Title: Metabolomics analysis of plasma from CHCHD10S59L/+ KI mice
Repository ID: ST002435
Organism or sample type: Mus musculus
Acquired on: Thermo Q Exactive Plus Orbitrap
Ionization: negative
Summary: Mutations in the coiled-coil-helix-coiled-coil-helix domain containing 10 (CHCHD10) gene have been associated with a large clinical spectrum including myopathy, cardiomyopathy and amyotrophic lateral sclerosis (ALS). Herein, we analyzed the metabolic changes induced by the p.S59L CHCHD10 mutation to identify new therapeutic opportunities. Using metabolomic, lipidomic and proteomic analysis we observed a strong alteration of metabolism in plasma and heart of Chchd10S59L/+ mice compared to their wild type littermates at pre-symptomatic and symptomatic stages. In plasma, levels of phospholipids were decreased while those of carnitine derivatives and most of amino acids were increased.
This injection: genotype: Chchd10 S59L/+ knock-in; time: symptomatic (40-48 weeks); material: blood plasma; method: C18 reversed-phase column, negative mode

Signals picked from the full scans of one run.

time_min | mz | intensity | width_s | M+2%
0.76 | 672.860 | 4.6e6 | 6 | -
0.76 | 772.796 | 4.6e6 | 4 | 24
0.76 | 840.783 | 2.9e6 | 4 | 23
0.76 | 364.870 | 1.7e6 | 3 | -
0.76 | 730.815 | 1.4e6 | 3 | -
0.76 | 806.790 | 1.3e6 | 3 | -
0.76 | 790.815 | 1.1e6 | 3 | -
0.76 | 112.984 | 1.4e8 | 6 | 1
0.76 | 332.922 | 2.9e7 | 5 | 7
0.76 | 264.935 | 2.2e7 | 4 | 7
0.76 | 400.910 | 2.2e7 | 4 | 7
0.76 | 536.885 | 1.5e7 | 5 | 8
0.76 | 484.871 | 1.4e7 | 4 | 14
0.76 | 452.924 | 1.2e7 | 6 | 4
0.76 | 416.884 | 1.1e7 | 4 | 14
0.76 | 688.834 | 7.2e6 | 4 | 16
0.76 | 720.782 | 2.9e6 | 3 | -
0.76 | 788.770 | 2.7e6 | 4 | 33
0.76 | 584.807 | 2.0e6 | 3 | 32
0.76 | 798.803 | 1.3e6 | 2 | -
0.77 | 128.959 | 1.1e7 | 4 | 8
0.77 | 348.896 | 9.7e6 | 4 | 14
0.77 | 636.820 | 7.0e6 | 4 | -
0.77 | 568.833 | 6.7e6 | 4 | -
0.77 | 500.845 | 5.7e6 | 3 | -
0.77 | 196.946 | 4.6e6 | 4 | 8
0.77 | 280.909 | 3.8e6 | 4 | 14
0.77 | 432.858 | 2.8e6 | 4 | 25
0.77 | 652.795 | 2.5e6 | 3 | 28
0.77 | 856.757 | 1.7e6 | 4 | 30
0.77 | 502.843 | 1.2e6 | 4 | -
0.77 | 516.819 | 1.1e6 | 3 | -
0.77 | 764.809 | 1.1e6 | 3 | 14
0.77 | 622.845 | 1.7e6 | 4 | -
0.79 | 172.022 | 1.7e6 | 3 | -
0.79 | 115.920 | 1.3e6 | 1 | -
0.79 | 417.012 | 1.2e6 | 2 | -
0.79 | 213.049 | 8.6e6 | 3 | -
0.79 | 191.994 | 5.0e6 | 3 | 4
0.79 | 349.025 | 1.9e6 | 2 | -
